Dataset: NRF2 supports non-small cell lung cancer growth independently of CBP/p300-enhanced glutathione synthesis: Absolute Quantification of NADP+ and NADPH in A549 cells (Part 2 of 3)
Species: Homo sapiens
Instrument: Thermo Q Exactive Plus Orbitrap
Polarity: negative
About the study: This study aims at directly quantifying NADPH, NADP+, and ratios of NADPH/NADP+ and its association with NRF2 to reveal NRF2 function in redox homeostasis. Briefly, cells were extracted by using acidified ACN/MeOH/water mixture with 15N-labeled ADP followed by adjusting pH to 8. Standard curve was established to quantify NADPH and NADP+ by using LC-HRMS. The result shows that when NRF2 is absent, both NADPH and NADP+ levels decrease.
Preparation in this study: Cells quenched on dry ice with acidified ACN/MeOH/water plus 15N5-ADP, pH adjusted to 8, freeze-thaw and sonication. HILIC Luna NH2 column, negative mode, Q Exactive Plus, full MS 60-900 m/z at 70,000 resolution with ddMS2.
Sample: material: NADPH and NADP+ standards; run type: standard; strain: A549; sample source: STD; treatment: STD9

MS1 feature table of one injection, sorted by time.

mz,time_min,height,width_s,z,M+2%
172.081,1.13,5.6e5,8,-,-
172.098,1.13,2.0e5,56,-,-
249.977,1.13,9.8e4,36,-,-
285.994,1.13,8.7e4,8,-,-
177.963,1.13,8.1e4,63,-,-
202.978,1.13,6.6e4,4,-,-
168.016,1.13,3.7e4,4,-,-
223.029,1.13,3.4e4,11,-,-
257.240,1.13,3.0e4,4,-,-
612.934,1.13,2.8e4,4,-,-
279.233,1.13,2.7e4,6,-,-
175.954,1.13,2.7e4,2,-,-
137.937,1.14,6.7e4,13,-,-
126.997,1.14,5.0e4,5,-,-
361.980,1.14,4.8e4,8,-,-
157.944,1.14,3.8e4,6,-,-
241.171,1.14,3.3e4,10,-,-
213.150,1.14,3.3e4,6,-,-
172.096,1.14,5.1e5,81,-,-
172.082,1.14,5.0e5,3,-,-
209.005,1.14,3.5e5,12,-,-
204.971,1.14,5.9e4,12,-,-
66.011,1.14,3.0e4,11,-,-
189.008,1.15,6.6e4,9,-,-
216.986,1.15,6.1e4,2,-,-
242.980,1.15,5.6e4,8,-,-
108.007,1.15,3.5e4,26,-,-
96.978,1.15,2.7e4,8,-,-
360.977,1.15,4.1e5,7,-,-
328.985,1.15,1.2e5,26,-,-
293.176,1.15,1.0e5,63,-,-
404.970,1.15,4.3e4,22,-,-
274.060,1.15,3.7e4,28,-,-
344.999,1.15,2.8e4,4,-,-
288.984,1.15,2.7e4,4,-,-
284.991,1.16,1.0e6,8,-,-
286.974,1.16,5.3e4,14,-,-
119.062,1.16,3.8e4,26,-,-
156.064,1.16,5.5e4,26,-,-
154.954,1.16,4.4e4,10,-,-
592.939,1.16,4.1e4,3,-,-
142.021,1.17,7.3e5,1,-,-
202.977,1.18,8.6e4,2,-,-
172.103,1.18,7.2e4,24,-,-
202.978,1.19,9.4e4,5,-,-
188.011,1.19,4.5e4,8,-,-
210.978,1.19,2.9e4,7,-,-
160.977,1.20,8.3e5,9,-,-
76.970,1.20,2.5e5,4,-,-
169.978,1.20,1.9e5,22,-,-
203.001,1.20,3.9e4,2,-,-
196.903,1.20,2.7e4,26,-,-
172.082,1.21,5.4e5,4,-,-
99.926,1.21,1.5e5,34,-,-
240.945,1.21,4.7e4,17,-,-
172.081,1.22,5.0e5,10,-,-
126.997,1.22,4.8e4,5,-,-
329.270,1.22,3.7e4,15,-,-
298.156,1.22,2.6e4,12,-,-
155.947,1.22,7.3e5,4,-,-
472.958,1.23,5.8e4,9,-,-
188.980,1.24,5.0e4,3,-,-
636.965,1.24,3.4e4,7,-,-
436.964,1.24,2.8e4,13,-,-
214.146,1.24,3.2e4,6,-,-
172.966,1.24,2.8e4,5,-,-
76.970,1.25,2.3e5,7,-,-
80.917,1.25,1.1e5,18,-,-
488.990,1.25,3.6e4,7,-,-
277.130,1.25,3.1e4,20,-,-
482.973,1.25,2.7e4,9,-,-
78.919,1.25,1.1e5,14,-,-
248.997,1.25,6.7e4,10,-,-
406.986,1.25,5.5e4,22,-,-
425.104,1.25,3.8e4,6,-,-
254.997,1.25,2.8e4,7,-,-
157.054,1.26,7.9e4,12,-,-
518.967,1.26,2.7e4,6,-,-
496.281,1.26,2.6e4,9,-,-
154.942,1.26,4.1e4,2,-,-
155.947,1.27,6.2e5,7,-,-
287.152,1.27,8.4e4,21,1,-
396.972,1.27,6.4e4,19,-,-
413.003,1.27,3.4e4,8,-,-
272.089,1.27,3.0e4,4,-,-
160.977,1.28,6.8e5,3,-,-
83.025,1.28,3.3e5,26,-,-
257.070,1.29,2.6e5,16,-,-
220.960,1.29,5.7e4,14,-,-
314.969,1.29,8.1e4,16,-,-
150.003,1.29,3.3e4,9,-,-
249.970,1.29,3.3e4,54,-,-
560.979,1.29,2.7e4,7,-,-
278.930,1.30,5.6e4,14,-,-
478.975,1.30,4.5e4,15,-,-
358.995,1.30,3.5e4,12,-,-
156.051,1.30,5.3e4,4,-,-
172.151,1.30,2.7e4,4,-,-
209.155,1.30,2.6e4,22,-,-
102.957,1.31,4.4e4,11,-,-
128.981,1.31,3.8e4,12,-,-
464.959,1.31,3.2e4,12,-,-
249.038,1.31,2.7e4,8,-,-
248.984,1.31,2.6e4,13,-,-
135.971,1.32,1.3e6,20,-,-
218.963,1.32,9.0e5,16,-,-
208.065,1.32,1.2e5,12,-,-
219.963,1.32,9.4e4,14,-,-
382.956,1.32,5.0e4,11,-,-
300.953,1.32,4.2e4,11,-,-
526.930,1.32,3.6e4,11,-,-
398.987,1.32,3.4e4,11,-,-
176.952,1.32,2.9e4,11,-,-
228.964,1.32,2.8e4,15,-,-
156.051,1.32,4.8e4,7,-,-
60.017,1.33,2.0e5,1,-,-
316.984,1.33,4.3e4,8,-,-
207.030,1.33,3.2e4,29,-,-
114.990,1.33,3.2e4,13,-,-
158.979,1.34,1.1e5,10,-,-
84.991,1.34,8.3e4,17,-,-
199.007,1.34,4.4e4,30,-,-
525.308,1.34,4.1e4,18,-,-
172.109,1.34,3.4e4,7,-,-
209.046,1.34,2.6e4,19,-,-
324.947,1.34,7.3e4,10,-,-
286.912,1.34,7.3e4,20,-,-
247.041,1.34,6.1e4,48,-,-
210.062,1.34,4.2e4,9,-,-
608.934,1.34,3.8e4,6,-,-
118.967,1.35,1.2e5,17,-,-
209.934,1.35,4.9e4,18,-,-
509.313,1.35,4.5e4,25,-,-
248.963,1.35,3.3e4,9,-,-
304.914,1.35,2.8e4,8,-,-
160.977,1.35,7.5e5,2,-,-
480.286,1.35,3.4e4,19,-,-
127.006,1.35,2.9e4,5,-,-
242.944,1.36,1.9e5,10,-,-
178.949,1.36,9.3e4,11,-,-
458.943,1.36,4.8e4,13,-,-
502.969,1.36,4.1e4,13,-,-
392.971,1.36,4.1e4,13,-,-
257.963,1.36,4.1e4,9,-,-
422.949,1.36,2.7e4,7,-,-
512.914,1.36,2.7e4,6,-,-
61.018,1.36,3.2e5,4,-,-
146.962,1.36,3.2e5,13,-,-
181.992,1.36,6.4e4,21,-,-
420.966,1.36,6.1e4,13,-,-
401.049,1.36,4.7e4,6,-,-
200.953,1.36,4.6e4,11,-,-
444.927,1.36,2.8e4,9,-,-
540.946,1.37,5.5e4,12,-,-
527.323,1.37,2.6e4,10,-,-
332.946,1.37,2.7e5,15,-,-
318.930,1.37,1.2e5,11,-,-
98.949,1.37,6.5e4,28,-,-
135.030,1.37,4.6e4,10,-,-
513.308,1.37,3.5e4,26,-,-
304.142,1.37,2.9e4,16,-,-
196.962,1.37,2.7e4,9,-,-
240.982,1.37,2.6e4,9,-,-
155.962,1.38,1.0e5,13,-,-
516.985,1.38,5.3e4,18,-,-
176.960,1.38,5.3e4,11,-,-
483.297,1.38,4.0e4,22,-,-
105.020,1.38,3.9e4,13,-,-
248.960,1.38,3.5e4,17,-,-
262.976,1.39,7.0e4,8,-,-
256.959,1.39,6.6e5,14,-,-
190.976,1.39,1.3e5,15,-,-
338.962,1.39,1.3e5,12,-,-
190.968,1.39,7.5e4,16,-,-
192.965,1.40,2.2e5,15,-,-
194.989,1.40,1.9e5,18,-,-
400.933,1.40,2.9e4,10,-,-
152.978,1.40,9.5e4,15,-,-
137.967,1.40,7.3e4,46,-,-
232.966,1.40,6.4e4,18,-,-
180.973,1.40,5.7e4,10,-,-
172.105,1.40,5.6e4,27,-,-
164.970,1.40,3.0e4,27,-,-
160.977,1.41,1.0e6,3,1,-
333.062,1.41,7.9e5,10,1,-
406.950,1.41,3.4e4,8,-,-
105.961,1.41,2.7e4,34,-,-
172.081,1.41,4.5e5,8,-,-
434.981,1.41,1.1e5,16,-,-
414.949,1.41,5.8e4,7,-,-
539.324,1.41,4.9e4,21,-,-
156.051,1.41,4.7e4,9,-,-
622.949,1.41,3.4e4,13,-,-
270.975,1.42,1.0e6,11,1,-
346.961,1.42,4.1e5,7,1,-
498.315,1.42,4.4e4,5,-,-
471.297,1.42,3.5e4,13,-,-
61.990,1.42,3.2e4,4,-,-
149.046,1.42,3.1e4,25,-,-
116.929,1.42,3.4e5,24,-,-
